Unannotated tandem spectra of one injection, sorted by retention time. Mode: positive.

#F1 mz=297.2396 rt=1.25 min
257.2465 100
239.2375 50
275.2601 36
95.0847 29
123.1160 26
256.0425 26
226.9232 23
275.0001 22
297.2408 21
99.1166 19
183.0907 19
214.0365 18
96.0881 18
153.1274 17
227.0550 17
256.9054 16
197.1449 15
272.8745 14

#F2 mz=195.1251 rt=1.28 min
172.9538 100
134.8860 90
178.0684 80
175.0911 76
133.0867 74
151.0410 67
179.0672 66
147.9975 65
173.0270 65
177.1596 65
136.0784 64
126.9550 54
172.9904 52
179.1071 52
135.0269 51
113.0026 50
166.0204 46
154.9829 41

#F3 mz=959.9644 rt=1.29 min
959.9620 100
957.9930 12
843.8918 8
593.0963 7
940.9885 7
205.1152 6
545.8822 6
766.0479 6
274.9936 6
757.7125 6
662.8765 6
452.8157 6
365.0903 6
566.3548 6
921.9791 6
265.1437 5
601.9359 5
325.1462 5

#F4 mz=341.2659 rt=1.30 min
341.2650 100
236.0485 30
297.0489 29
97.0708 29
169.0362 28
226.0437 27
267.1546 27
238.0779 26
163.0776 23
257.2439 23
238.1454 23
135.1193 21
137.0628 20
322.0920 20
157.0814 20
191.1783 18
323.2169 17
235.9232 16

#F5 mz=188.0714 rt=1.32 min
188.0682 100
164.0769 32
130.0832 28
97.9917 27
170.0094 27
105.9315 25
163.9139 24
119.9731 23
157.1013 22
148.0387 20
119.0712 20
146.0571 20
129.1055 19
170.0561 19
147.0629 18
97.0983 17
145.9826 16
123.1138 13

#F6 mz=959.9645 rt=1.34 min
959.9620 100
957.9948 13
825.9807 9
714.9537 9
114.8913 9
821.0856 9
746.8942 8
867.2092 7
322.1098 7
365.1072 7
386.9304 6
745.9437 6
675.9205 6
573.1929 6
285.1808 6
462.8673 5
790.9361 5
681.9813 5

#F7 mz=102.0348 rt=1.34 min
88.0239 100
97.0297 50
79.0183 30
84.9564 24

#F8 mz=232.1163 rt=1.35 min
172.0975 100
199.0617 44
171.9625 42
82.0265 37
195.0126 36
200.1318 35
173.0893 34
109.0624 33
171.0011 32
148.9762 29
118.9432 28
197.1199 28
174.1454 23
100.9658 23
96.8633 3
184.9245 3
207.0186 3

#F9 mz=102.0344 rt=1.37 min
88.0246 100
79.0178 37
100.0311 16
86.1037 6
88.0963 6

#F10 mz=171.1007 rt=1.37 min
171.0992 100
150.0142 54
112.1146 51
84.9619 41
119.0039 41
141.9727 41
87.0452 36
155.0424 30
153.0536 29
153.0905 29
125.9892 25
124.9626 20
135.0731 16
157.0116 4

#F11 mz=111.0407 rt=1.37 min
99.0149 100
87.0054 68
88.0030 59
97.9936 44
99.9158 21
100.0331 15

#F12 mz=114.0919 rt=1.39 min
114.0929 100
104.0291 11
96.0784 7
86.0594 4

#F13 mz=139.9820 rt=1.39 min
139.9829 100
82.0276 31
126.9618 21
116.9751 17
126.9864 17
127.9920 16
98.9821 15
121.0408 15
98.9590 15
111.0814 13
80.9461 12
95.0503 12
121.9739 12
111.9674 8
129.0400 4

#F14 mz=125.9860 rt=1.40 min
84.9614 100
110.9746 56
115.0512 42
116.9698 35
106.9694 23
85.0756 22

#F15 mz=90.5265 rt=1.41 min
79.0196 100
87.5095 41
88.0226 35
90.5264 35
88.5279 30

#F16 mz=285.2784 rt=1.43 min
285.2763 100
117.0923 37
105.0739 28
276.0826 28
85.1067 27
224.9958 22
185.9912 22
178.1559 21
213.0255 21
95.0824 21
173.1577 21
208.1156 20
103.0722 19
177.1675 19
244.9519 19
195.1736 18
141.0929 18
100.0828 17

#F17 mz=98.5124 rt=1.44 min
88.0254 100
82.9962 93
84.0062 83
87.0007 77
87.0897 77
86.0078 58
79.9511 54
87.0508 49
83.0396 20

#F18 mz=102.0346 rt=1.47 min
79.0180 100
88.0242 40
97.0277 39
91.0255 35
84.9619 33

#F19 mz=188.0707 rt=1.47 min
188.0722 100
146.0616 88
133.0108 59
170.0172 59
95.0503 58
181.9761 55
170.0561 51
129.0829 50
152.0836 50
165.9769 46
130.0842 43
148.9703 43
147.0582 42
148.0967 41
145.1024 41
184.1171 39
147.9752 37
172.0425 36

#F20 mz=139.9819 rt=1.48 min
139.9806 100
117.9695 28
80.9461 26
79.0259 26
95.0523 25
95.0852 25
98.9547 24
116.9654 23
121.0385 23
126.9618 23
122.0199 20
121.9684 18
118.9627 14
120.0101 6
85.0609 5
123.0763 4

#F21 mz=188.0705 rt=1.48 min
188.0690 100
145.9297 57
146.0590 43
147.9713 39
144.0386 37
175.1203 36
144.0768 31
130.0877 30
165.0382 30
147.0703 25
181.9519 24
168.9741 22
134.9507 20
170.1312 19
171.1050 18
113.9280 16

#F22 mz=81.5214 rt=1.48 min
79.0171 100

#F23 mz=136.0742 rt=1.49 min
136.0722 100
105.0677 40
117.9328 25
118.0256 13

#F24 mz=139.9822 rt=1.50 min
139.9837 100
121.9702 59
97.0649 45
127.0468 33
126.9594 27
98.9549 21
131.9719 20
128.9993 20
130.8779 10

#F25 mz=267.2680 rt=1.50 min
109.0644 100
154.0685 99
231.1020 95
267.2682 95
157.0987 93
95.0896 92
140.9653 83
121.0665 81
227.0460 78
85.1067 71
207.1387 70
249.2510 66
131.9742 65
185.1083 65
221.1299 65
199.0385 63
222.1924 63
97.9719 61

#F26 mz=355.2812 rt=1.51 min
355.2823 100
339.1122 17
297.2328 16
97.0669 15
284.1107 15
331.4062 15
249.1609 14
83.0215 14
172.1207 13
280.2802 13
294.0411 13
309.0573 13
163.0648 12
212.9355 12
239.0726 12
285.1740 12
331.2217 12
295.9841 11

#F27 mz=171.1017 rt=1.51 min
143.9456 100
140.9536 96
155.1067 96
95.0871 95
113.0639 95
164.0538 88
147.0533 87
99.0809 74
171.1049 73
114.0940 69
116.9890 69
125.9863 69
93.0356 66
142.9764 57
129.9335 55
153.9476 53
146.9594 47
154.0340 45

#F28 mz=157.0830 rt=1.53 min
116.9778 100
157.0849 73
106.9917 64
106.0174 39
144.0410 39
142.9976 37
111.0751 37
97.0649 35
141.0905 34
84.0937 28
107.0352 6

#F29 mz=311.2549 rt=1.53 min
311.2559 100
251.1670 37
231.0507 35
113.1336 33
206.1271 33
118.1012 28
133.0704 26
135.1193 26
240.9761 26
247.0972 26
127.1455 26
190.0337 23
196.1079 23
288.9364 23
119.0841 22
166.0921 22
244.2305 22
252.9946 22

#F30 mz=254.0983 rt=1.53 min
172.0961 100
254.0953 56
87.0460 47
194.0874 39
233.0373 35
218.8888 34
156.0092 33
213.0226 33
83.0849 32
186.0318 30
191.1150 28
195.0985 28
197.1059 27
190.9803 26
217.1979 26
194.9903 26
139.1514 25
219.1801 24

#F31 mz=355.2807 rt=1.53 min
355.2821 100
131.1123 20
325.9280 20
99.0513 19
265.2570 19
221.0146 17
271.1073 16
210.1193 14
303.1029 14
113.0301 14
353.2657 14
333.1893 13
315.1473 13
309.0608 13
245.0390 12
317.9877 12
295.3004 11
226.0765 11

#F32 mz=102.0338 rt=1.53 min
88.0235 100
79.0170 58
84.9610 42
88.0105 42
79.1108 15

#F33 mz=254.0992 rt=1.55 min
254.1001 100
172.0972 90
195.0999 60
199.1682 53
176.1581 49
211.1320 44
237.1614 44
239.1525 40
227.0370 38
151.0971 38
173.1001 35
237.1032 34
215.0235 33
199.1065 32
181.1589 30
195.0569 30
227.0160 30
82.8803 29

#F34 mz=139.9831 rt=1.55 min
139.9823 100
116.9670 53
98.9555 33
122.0462 29
123.0365 26
80.9479 25
123.0828 25
82.0246 19
94.0296 19
121.0446 18
126.9617 17
121.9891 15
97.9916 14
98.0388 7
138.0443 7
121.0183 5

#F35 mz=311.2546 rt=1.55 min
311.2577 100
251.1638 60
159.0934 58
225.0762 55
85.0993 52
148.9713 50
278.1773 50
195.1152 49
236.0330 47
103.0782 45
218.1570 43
297.1480 41
141.1613 40
293.2079 40
173.1001 39
155.1809 38
270.9697 38
153.0904 37

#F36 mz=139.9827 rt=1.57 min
139.9818 100
121.9729 33
138.1564 23
116.9666 21
99.0591 18
97.0649 17
138.0466 17
119.0168 16
116.8837 16
101.0576 15
126.9606 15
79.0206 14
98.9534 14
122.9726 12
128.9247 12
115.9634 12
95.9731 11
96.0783 11

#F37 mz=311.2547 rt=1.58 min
311.2549 100
309.1550 33
201.0608 27
189.1275 25
253.1048 25
99.0453 24
209.9579 23
280.9495 22
209.1118 21
180.9074 20
255.1842 20
80.9478 19
275.2176 19
221.1475 19
141.1637 18
222.0649 18
181.1201 17
188.0137 16

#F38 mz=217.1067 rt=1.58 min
217.1049 100
125.9846 29
109.1018 28
193.0021 27
186.9575 21
158.0795 20
186.0073 20
129.1031 19
144.0839 19
198.9746 19
158.1195 18
113.0596 18
196.1552 16
140.1098 15
186.9249 11
199.1289 8

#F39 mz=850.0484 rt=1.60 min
807.9957 100
850.0468 74
809.0033 36
303.1826 31
245.9361 27
471.9965 24
128.0617 23
131.0850 22
676.5718 22
563.9585 21
655.9818 21
516.0311 21
568.3198 21
717.2358 21
406.0249 20
442.9077 20
548.3513 20
517.0613 19

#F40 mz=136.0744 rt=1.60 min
136.0771 100
98.9860 47
81.0338 46
79.9494 36
110.9766 35

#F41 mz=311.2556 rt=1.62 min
311.2571 100
153.0979 34
113.1358 33
172.0973 28
205.0820 25
209.0747 25
275.1948 24
293.1420 24
227.0192 23
167.0672 21
266.1320 21
141.1567 21
249.1171 21
190.9612 21
196.9943 20
211.1668 20
271.2437 19
188.1502 18

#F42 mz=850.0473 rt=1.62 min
807.9980 100
809.0000 68
850.0493 64
508.8353 30
440.0173 28
409.7833 27
227.9187 27
484.8415 26
573.0407 25
543.9517 25
574.9459 24
451.9531 24
582.0130 24
655.9727 24
675.9808 23
499.0439 23
523.9510 23
357.9388 22

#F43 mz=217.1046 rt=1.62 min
217.1027 100
105.0352 31
168.9147 31
130.9599 30
141.0953 29
177.9279 28
157.0814 26
197.0139 24
147.1161 24
190.9859 23
170.0120 21
115.9614 19
176.9295 18
174.9518 18
202.1026 6

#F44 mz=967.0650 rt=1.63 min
922.0024 100
923.0259 54
758.0848 50
522.9095 45
271.9789 44
924.0062 43
341.9262 38
658.8392 37
962.9600 36
791.2662 34
957.5818 33
321.9315 33
227.9277 32
532.0228 32
608.8231 32
781.9435 32
797.2556 32
385.9808 31

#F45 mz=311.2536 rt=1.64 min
311.2570 100
100.9359 35
296.0663 34
184.2115 34
205.0810 33
141.0528 32
271.2649 29
97.1022 28
179.0700 28
234.9776 26
228.9283 26
309.1729 26
295.1844 25
277.1672 19
181.0842 18

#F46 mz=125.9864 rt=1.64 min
84.9821 100
84.9597 89
120.9813 89
90.9023 78
115.0469 74
79.0171 70
124.0885 66
114.9702 64

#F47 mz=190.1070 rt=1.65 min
167.9756 100
149.9652 74
121.9722 65
166.9780 62
130.0876 59
190.1105 54
139.9814 44
165.9897 41
146.0403 41
130.9690 40
135.0801 37
134.0239 36
148.9520 35
161.9802 34
107.9566 33
87.0452 30
126.9528 30
147.9758 30

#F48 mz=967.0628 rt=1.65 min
922.0069 100
287.1146 27
789.9713 25
873.0855 24
472.5194 23
778.7225 23
657.9872 22
721.5232 20
923.0299 19
749.5209 19
790.0084 18
924.0375 18
152.0616 17
677.9609 17
709.9817 17
385.0596 17
659.3700 17
398.8703 16

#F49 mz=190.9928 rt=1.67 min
130.0884 100
149.9702 84
167.9783 63
179.0700 46
105.9704 39
107.9772 35
125.9923 34
169.0388 32
170.0872 32
166.9825 30
168.9808 30
128.0415 30
148.0810 28
91.0559 27
131.0828 27
148.9811 27
121.9717 25
168.9613 25

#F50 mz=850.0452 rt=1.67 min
807.9968 100
850.0423 39
808.9977 18
235.0600 17
380.0398 17
313.9593 16
319.9335 15
429.9544 15
486.8398 13
810.0072 13
449.9605 13
451.1252 13
677.0035 13
249.8959 12
415.0317 12
721.9345 12
359.9505 12
363.9745 12

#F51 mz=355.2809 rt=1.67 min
355.2850 100
97.1042 33
241.1430 31
213.0430 31
257.9996 27
353.0959 27
248.1203 26
338.2527 25
144.9947 23
189.0840 22
242.1473 22
277.2169 22
318.3247 21
285.1373 21
328.1681 19
337.0216 18
285.0869 18
295.2187 18

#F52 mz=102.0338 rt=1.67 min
88.0235 100
79.0171 20

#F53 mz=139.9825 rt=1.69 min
139.9838 100
95.0864 41
97.9602 25
116.9676 24
121.0447 24
82.0225 23
80.9443 22
113.9620 22
121.9720 21
98.9860 17
127.9628 17
126.9640 15
98.9504 12

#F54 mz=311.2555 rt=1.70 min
311.2539 100
309.6904 33
133.1095 28
141.0953 28
289.0785 27
228.8741 27
85.1012 24
295.1844 24
166.0922 23
198.9468 22
205.0412 22
127.0738 21
165.1302 21
240.0267 20
250.8837 20
300.9540 20
290.0663 18
294.1845 18

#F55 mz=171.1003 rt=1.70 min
87.0452 100
171.1030 56
144.0005 36
159.0334 36
148.0314 34
109.1019 30
132.0062 29
99.0414 28
138.0444 27
85.1031 24
153.0930 23
107.9566 23
155.1068 22
139.0389 22
86.0576 21
125.9892 19
127.0715 19
150.0117 16

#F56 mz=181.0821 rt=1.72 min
141.9574 100
97.9692 49
100.0013 46
128.9474 42
88.0440 41
95.9770 39
139.9617 38
159.9723 36
149.0247 33
157.9896 33
96.9729 28
161.9801 27
145.0975 26
140.9624 25
124.0486 25
149.9679 23
163.0014 19
151.9831 8

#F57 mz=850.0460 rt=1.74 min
807.9897 100
850.0408 48
809.0015 42
229.9187 27
676.9773 26
153.9895 26
675.9717 26
501.0128 25
283.1632 24
583.0393 24
432.9313 24
279.1397 23
579.0666 23
321.0828 22
268.0389 22
391.9480 22
503.1733 22
580.7518 22

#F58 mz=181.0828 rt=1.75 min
141.9580 100
181.0818 75
108.9606 58
150.9969 57
116.9503 54
121.0227 48
165.0841 47
113.9671 46
95.9731 46
95.0522 44
157.9445 41
157.9760 41
159.9698 41
165.1122 41
123.0806 38
106.9405 37
157.0190 37
163.1105 37

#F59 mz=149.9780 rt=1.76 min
149.9781 100
131.9330 11
147.0148 8
139.0717 6
89.0617 6
123.0807 6
120.9506 5
93.0701 5
126.9684 5
111.0290 5
121.0774 5
102.0132 5
117.0944 5
118.9344 4
128.0234 4
133.0085 4
121.0337 3
110.0111 3

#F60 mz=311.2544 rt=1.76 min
273.0222 100
252.1226 95
167.0620 91
249.1797 81
246.8941 80
175.1463 78
270.9436 76
172.1024 73
160.0955 72
251.1260 69
263.1307 69
270.9665 68
201.0186 66
281.1029 65
273.0584 64
308.2435 64
206.9928 62
149.9800 61

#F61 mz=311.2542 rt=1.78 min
311.2542 100
166.0921 23
211.1638 22
242.0482 21
251.0788 21
303.3106 21
98.9899 20
295.2014 20
301.2368 19
195.2153 19
199.1458 19
179.0246 18
284.0404 17
174.9911 16
215.0352 16
286.0913 16
111.1149 16
179.1390 16

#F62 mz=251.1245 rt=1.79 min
251.1275 100
124.0929 41
141.1661 36
173.1315 33
84.9564 31
123.1138 31
151.1167 30
85.0389 28
173.9880 27
108.0888 27
171.1336 24
234.1006 24
209.9810 23
129.0512 22
161.0125 21
169.0749 20
228.0507 18
235.1086 18

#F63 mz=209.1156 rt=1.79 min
149.9767 100
175.1164 38
194.0892 33
168.9922 32
110.0007 31
119.0429 31
121.9716 31
201.0835 29
158.0720 28
179.0725 27
89.0505 26
110.0716 26
161.0629 26
139.9946 24
209.1156 23
157.9871 23
115.0085 21
145.0305 21

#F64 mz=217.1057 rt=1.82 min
217.1049 100
199.1018 30
202.1505 30
180.9610 27
158.0728 26
174.9385 26
155.0646 24
175.0884 24
174.9937 24
176.0314 24
183.0960 24
144.0803 22
197.9892 22
199.9855 20
176.1211 19
127.0737 17
170.9724 17
201.1003 17

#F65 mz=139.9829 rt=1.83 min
139.9827 100
116.9682 40
82.0265 29
121.0389 24
127.0849 19
95.0832 15
95.9731 14
81.0660 14
126.9594 14
95.0619 11
121.1037 9
121.9686 9
123.0785 6
95.0483 5

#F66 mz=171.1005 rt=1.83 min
171.0979 100
168.0347 86
116.0106 73
149.9337 73
130.1262 71
129.9834 69
147.0413 67
101.0217 66
155.1141 66
112.0494 64
144.0004 64
140.0251 62
99.0453 58
129.0625 58
130.0083 58
111.0446 56
152.9625 55
109.9611 51

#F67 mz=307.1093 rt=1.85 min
307.1075 100
220.0675 60
169.0454 45
305.1528 36
99.1146 26
151.0581 25
144.9778 24
142.0579 21
151.0336 21
89.0580 20
149.0368 19
260.1048 19
142.9550 19
289.1763 18
271.0418 18
246.9784 17
289.2749 17
166.0511 17

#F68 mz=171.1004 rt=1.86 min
171.1003 100
147.0461 62
110.9787 61
160.0779 49
107.0866 46
143.1072 45
101.0197 44
108.9648 43
134.9414 35
113.9640 32
109.1060 30
155.1030 30
149.9386 21

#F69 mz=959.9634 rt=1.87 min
959.9637 100
312.0984 29
770.9635 29
957.9719 28
411.9388 28
386.0977 25
581.9359 25
538.3970 24
653.1410 22
771.5101 22
772.3497 22
532.1234 21
748.9761 21
211.1262 20
509.2117 20
725.4530 20
429.2618 20
537.9266 20

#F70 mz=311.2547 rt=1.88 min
311.2536 100
111.0583 20
129.1371 19
201.9498 19
203.1467 19
231.0355 19
113.1336 19
309.1656 18
124.9959 18
181.0760 17
263.9343 17
254.0993 17
264.0893 17
151.1118 17
259.1342 16
270.0216 16
282.0470 16
293.1725 15

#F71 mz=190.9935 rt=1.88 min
167.9780 100
130.0876 67
87.0459 51
108.9420 50
179.0725 48
159.0283 44
118.0882 42
166.9875 42
174.9859 41
121.9694 41
139.9879 40
172.9432 36
149.9719 36
105.9806 35
144.1006 33
154.9458 32
131.0736 29
144.9850 28

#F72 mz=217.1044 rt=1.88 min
158.0871 100
217.1033 83
193.0077 70
194.9420 60
87.0452 57
165.0944 56
189.1276 55
131.0691 54
152.0223 54
105.0290 53
200.0445 51
144.0781 50
186.0264 47
147.0871 46
111.0436 45
176.9320 43
186.9279 34
199.0981 34

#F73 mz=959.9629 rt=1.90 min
959.9597 100
690.6367 26
145.0472 22
590.1219 22
129.0670 21
240.0911 21
396.0598 21
655.9484 19
765.9207 19
759.0149 19
214.0131 18
178.0576 17
600.9164 17
790.9746 17
630.9568 17
744.0385 16
511.9383 15
940.9938 15

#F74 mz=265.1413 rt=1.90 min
265.1434 100
181.0866 92
247.0752 85
200.9791 80
177.1251 77
143.1071 75
111.0834 67
137.0930 67
108.0412 66
231.1563 65
111.1148 60
177.1674 60
231.0566 60
193.0601 59
81.0677 54
95.0832 52
182.9400 52
221.1534 51

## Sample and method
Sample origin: Homo sapiens
Mass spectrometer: maXis
Preparation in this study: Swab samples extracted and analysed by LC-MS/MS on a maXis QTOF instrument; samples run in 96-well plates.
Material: skin of right hand
Title: Amazon skin and environmental samples
MassIVE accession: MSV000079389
